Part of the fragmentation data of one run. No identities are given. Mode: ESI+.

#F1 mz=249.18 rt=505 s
m/z 119.001 5%; 145.015 3%; 147.155 4%; 150.946 3%; 160.970 4%; 163.062 4%; 172.863 5%; 174.983 12%; 185.009 11%; 186.942 8%; 188.898 16%; 192.968 41%; 202.968 51%; 205.111 14%; 206.106 3%; 206.961 14%; 213.021 9%; 217.105 4%; 221.030 28%; 230.999 100%; 231.949 3%; 234.146 5%.

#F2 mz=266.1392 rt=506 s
m/z 115.964 4%; 191.075 3%; 196.102 3%; 205.936 2%; 207.840 4%; 210.125 3%; 215.125 2%; 220.029 3%; 222.015 11%; 223.088 3%; 224.088 5%; 226.054 9%; 232.065 6%; 232.998 14%; 236.117 6%; 238.057 2%; 240.193 4%; 249.920 62%; 250.917 100%; 253.086 4%.

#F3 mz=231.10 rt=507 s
m/z 102.894 5%; 137.041 2%; 143.017 3%; 144.954 2%; 146.866 2%; 157.071 5%; 159.022 3%; 161.020 6%; 171.035 8%; 173.014 3%; 175.102 7%; 185.003 25%; 186.993 8%; 188.836 15%; 195.097 4%; 199.000 7%; 202.984 21%; 212.953 100%; 213.919 99%; 216.143 8%.

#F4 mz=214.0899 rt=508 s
m/z 131.888 3%; 132.989 3%; 143.033 18%; 145.962 3%; 158.935 6%; 159.869 100%; 169.931 5%; 173.922 99%; 180.044 2%; 188.068 3%; 189.016 4%; 198.157 9%; 199.088 5%; 200.920 16%.

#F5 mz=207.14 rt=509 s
m/z 72.989 6%; 109.016 3%; 116.835 4%; 123.023 3%; 129.076 7%; 130.827 17%; 132.942 9%; 134.983 3%; 137.005 4%; 145.050 3%; 147.023 10%; 148.879 5%; 150.932 17%; 161.033 15%; 162.990 3%; 165.019 14%; 171.022 5%; 174.999 6%; 178.929 19%; 188.947 100%; 189.949 4%; 192.009 14%.

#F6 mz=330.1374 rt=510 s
m/z 178.934 4%; 202.854 4%; 222.951 5%; 253.029 8%; 254.925 5%; 257.102 7%; 258.936 11%; 267.112 14%; 269.087 5%; 270.955 14%; 274.871 5%; 285.052 23%; 286.064 10%; 287.076 7%; 289.106 5%; 295.152 8%; 296.069 6%; 298.990 12%; 303.264 10%; 312.986 100%; 314.104 11%; 316.082 5%.

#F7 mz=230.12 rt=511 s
m/z 102.951 7%; 145.073 24%; 146.860 4%; 150.985 5%; 157.003 5%; 167.137 6%; 169.974 9%; 170.971 5%; 174.016 9%; 181.949 4%; 183.870 17%; 184.961 6%; 186.070 6%; 186.905 7%; 187.909 22%; 194.130 9%; 195.025 4%; 197.836 7%; 202.091 31%; 211.992 79%; 212.945 100%; 214.950 17%.

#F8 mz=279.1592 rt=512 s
m/z 116.985 7%; 142.982 6%; 145.004 5%; 162.966 5%; 193.941 6%; 202.172 6%; 210.047 5%; 216.201 5%; 217.129 5%; 217.911 6%; 220.177 7%; 221.959 23%; 233.988 32%; 235.136 7%; 236.107 5%; 243.932 6%; 245.079 13%; 248.088 30%; 251.955 33%; 261.956 100%; 262.964 22%; 264.943 7%.

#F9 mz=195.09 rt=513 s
m/z 98.954 2%; 106.958 6%; 107.920 2%; 109.103 2%; 110.988 3%; 120.943 11%; 125.092 3%; 130.831 2%; 135.015 24%; 138.050 76%; 138.988 5%; 148.959 41%; 150.140 3%; 150.931 8%; 153.022 20%; 163.031 27%; 164.961 3%; 165.952 3%; 166.953 31%; 176.962 100%; 179.877 7%.

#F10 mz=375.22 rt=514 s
m/z 211.050 2%; 250.046 3%; 310.908 9%; 312.935 4%; 315.096 3%; 329.023 11%; 331.102 7%; 338.984 13%; 340.146 3%; 342.995 8%; 347.189 5%; 356.991 100%; 357.829 9%; 358.370 2%.

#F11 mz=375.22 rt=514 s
m/z 56.933 4%; 78.980 5%; 189.851 6%; 241.780 6%; 279.937 5%; 284.691 5%; 301.180 5%; 311.164 48%; 313.755 5%; 321.151 7%; 321.658 4%; 321.685 5%; 329.174 48%; 339.159 39%; 357.169 100%; 360.762 5%.

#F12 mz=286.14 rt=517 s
m/z 100.966 9%; 158.013 4%; 160.869 3%; 162.974 12%; 163.864 31%; 166.990 5%; 186.080 80%; 199.982 3%; 201.075 3%; 222.031 4%; 223.976 5%; 226.043 5%; 240.071 23%; 241.960 12%; 243.152 4%; 244.048 15%; 250.093 4%; 250.855 5%; 258.063 16%; 267.980 100%; 268.824 16%; 270.928 5%.

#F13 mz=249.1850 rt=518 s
m/z 82.876 4%; 108.936 14%; 110.967 9%; 120.951 17%; 122.965 8%; 132.972 17%; 134.949 5%; 136.967 6%; 146.934 15%; 150.925 17%; 165.000 25%; 172.995 8%; 174.997 11%; 187.020 5%; 188.989 28%; 191.002 21%; 192.949 5%; 203.006 19%; 205.037 39%; 207.032 24%; 213.019 6%; 231.010 100%.

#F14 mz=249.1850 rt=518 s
m/z 85.064 12%; 99.080 14%; 107.085 19%; 119.085 8%; 121.101 40%; 123.080 15%; 123.117 15%; 133.101 14%; 135.117 5%; 137.096 11%; 147.117 18%; 149.132 8%; 151.112 29%; 165.127 100%; 173.132 6%; 175.112 7%; 189.127 5%; 189.164 12%; 191.143 8%; 205.159 7%; 231.174 7%; 249.185 7%.

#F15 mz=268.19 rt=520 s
m/z 106.940 4%; 153.097 2%; 159.006 2%; 162.099 2%; 191.116 2%; 192.795 2%; 196.112 2%; 204.961 6%; 208.101 4%; 209.928 4%; 212.206 4%; 222.177 12%; 223.993 6%; 225.938 17%; 231.942 7%; 232.964 41%; 235.955 19%; 238.182 4%; 239.994 5%; 249.941 75%; 250.958 100%; 252.868 6%.

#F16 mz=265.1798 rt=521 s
m/z 106.893 4%; 141.048 2%; 161.009 2%; 162.018 4%; 181.909 2%; 191.018 5%; 194.054 2%; 204.986 3%; 207.840 3%; 212.022 6%; 214.943 3%; 222.025 7%; 223.122 3%; 223.956 5%; 226.056 18%; 231.959 3%; 233.067 51%; 236.023 26%; 239.986 9%; 249.945 61%; 250.939 100%; 253.146 4%.

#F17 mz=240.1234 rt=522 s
m/z 76.982 6%; 104.891 100%; 157.960 10%; 164.049 2%; 168.089 2%; 171.899 2%; 182.237 3%; 185.963 13%; 196.027 6%; 197.994 35%; 198.995 4%; 200.077 20%; 210.144 8%; 214.097 15%; 223.918 23%; 224.955 6%; 227.031 10%.

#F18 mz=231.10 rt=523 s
m/z 102.893 3%; 121.034 3%; 143.013 2%; 146.949 6%; 155.114 3%; 156.952 4%; 159.049 4%; 160.995 7%; 171.008 10%; 173.109 4%; 174.962 12%; 184.938 19%; 186.860 7%; 187.989 2%; 188.933 36%; 199.039 4%; 200.962 3%; 203.001 38%; 212.960 100%; 213.992 14%; 216.015 13%.

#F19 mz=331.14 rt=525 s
m/z 202.923 3%; 239.104 5%; 246.991 4%; 248.858 3%; 252.806 6%; 254.896 4%; 257.129 6%; 259.050 3%; 267.012 8%; 271.099 10%; 273.056 3%; 275.028 4%; 284.966 26%; 286.983 10%; 289.237 7%; 295.118 13%; 295.999 19%; 299.196 10%; 303.098 9%; 312.940 100%; 313.966 27%; 316.071 2%.

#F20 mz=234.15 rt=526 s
m/z 143.877 14%; 145.990 2%; 160.013 2%; 162.044 3%; 164.073 4%; 165.863 2%; 170.131 3%; 173.943 12%; 175.012 2%; 175.951 2%; 178.006 5%; 187.943 9%; 189.094 3%; 191.018 10%; 191.996 3%; 202.002 4%; 206.128 13%; 215.973 100%; 216.982 36%; 219.015 3%.

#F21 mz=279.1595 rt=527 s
m/z 134.069 4%; 134.927 5%; 195.992 4%; 198.092 7%; 205.994 7%; 208.017 4%; 215.993 5%; 217.199 5%; 219.081 4%; 220.054 15%; 221.016 7%; 221.868 12%; 233.905 27%; 235.019 13%; 236.187 7%; 237.929 7%; 244.962 29%; 247.993 73%; 252.186 17%; 262.001 100%; 262.845 87%; 265.010 9%.

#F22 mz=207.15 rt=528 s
m/z 72.981 11%; 117.007 3%; 118.942 6%; 129.007 14%; 130.869 15%; 131.929 5%; 133.040 22%; 135.064 4%; 136.964 5%; 144.888 9%; 146.936 22%; 150.937 13%; 160.991 29%; 162.049 6%; 162.947 3%; 164.973 41%; 174.919 17%; 176.931 8%; 179.052 27%; 188.955 100%; 189.986 9%; 191.996 12%.

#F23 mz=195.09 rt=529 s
m/z 88.874 16%; 96.932 3%; 107.047 3%; 110.054 5%; 110.891 13%; 132.873 13%; 134.978 22%; 136.068 3%; 137.061 3%; 137.934 76%; 138.962 26%; 148.980 27%; 149.982 3%; 152.917 17%; 159.030 5%; 163.062 5%; 164.985 5%; 167.011 53%; 176.991 100%; 177.843 3%; 179.017 3%; 180.040 12%.

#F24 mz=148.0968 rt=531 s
m/z 60.042 3%; 74.026 5%; 91.048 3%; 104.982 36%; 106.845 46%; 108.041 5%; 113.121 5%; 117.917 3%; 121.979 16%; 131.965 100%; 132.932 83%; 134.877 4%.

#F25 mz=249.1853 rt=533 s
m/z 108.953 12%; 110.918 8%; 120.909 13%; 122.973 7%; 132.958 17%; 135.041 5%; 136.957 6%; 146.969 17%; 150.947 16%; 161.031 4%; 164.995 24%; 172.993 9%; 174.979 10%; 187.039 6%; 188.994 28%; 190.979 21%; 193.007 4%; 203.080 21%; 205.040 33%; 207.012 21%; 213.054 9%; 231.075 100%.

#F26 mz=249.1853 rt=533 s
m/z 85.065 11%; 99.080 13%; 107.085 21%; 119.085 8%; 121.101 43%; 123.080 15%; 123.116 13%; 133.101 15%; 137.096 11%; 147.117 18%; 149.132 8%; 151.112 31%; 165.127 100%; 173.133 5%; 175.112 8%; 177.127 5%; 189.127 5%; 189.164 12%; 191.143 8%; 205.159 6%; 231.174 7%; 249.185 7%.

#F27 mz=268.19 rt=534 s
m/z 194.088 3%; 205.125 8%; 208.079 3%; 215.034 2%; 222.005 4%; 224.168 4%; 225.957 12%; 232.051 6%; 232.970 33%; 235.089 3%; 236.055 26%; 240.202 6%; 250.017 60%; 250.948 100%; 252.940 5%.

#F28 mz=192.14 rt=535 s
m/z 97.968 3%; 115.943 3%; 150.015 3%; 155.982 13%; 159.928 3%; 163.893 3%; 173.997 100%; 174.986 5%.

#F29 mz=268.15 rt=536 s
m/z 179.929 2%; 193.011 4%; 196.046 3%; 204.883 5%; 207.956 4%; 209.055 3%; 212.149 3%; 214.986 3%; 222.272 6%; 222.874 3%; 223.953 3%; 226.111 11%; 232.081 7%; 233.025 37%; 236.080 18%; 240.001 7%; 249.990 70%; 251.014 100%; 253.054 2%.

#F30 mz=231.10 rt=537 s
m/z 102.920 3%; 155.072 2%; 156.912 3%; 161.043 2%; 170.943 9%; 173.036 4%; 175.097 23%; 185.035 18%; 187.122 6%; 188.941 12%; 195.074 6%; 198.972 4%; 202.990 17%; 212.986 100%; 213.972 15%; 216.068 4%.

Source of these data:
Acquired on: LTQ Orbitrap XL
Preparation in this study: LC-HRMS/MS on LTQ Orbitrap XL, positive electrospray ionization mode.
Study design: Non-target screening of polar organic contaminants in Swiss wastewater effluent using high resolution MS/MS.
This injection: method: positive mode, LTQ Orbitrap XL; material: wastewater effluent
Title: Characterising Swiss Wastewater with HR-MS/MS 2014
Keywords: Wastewater effluent
MassIVE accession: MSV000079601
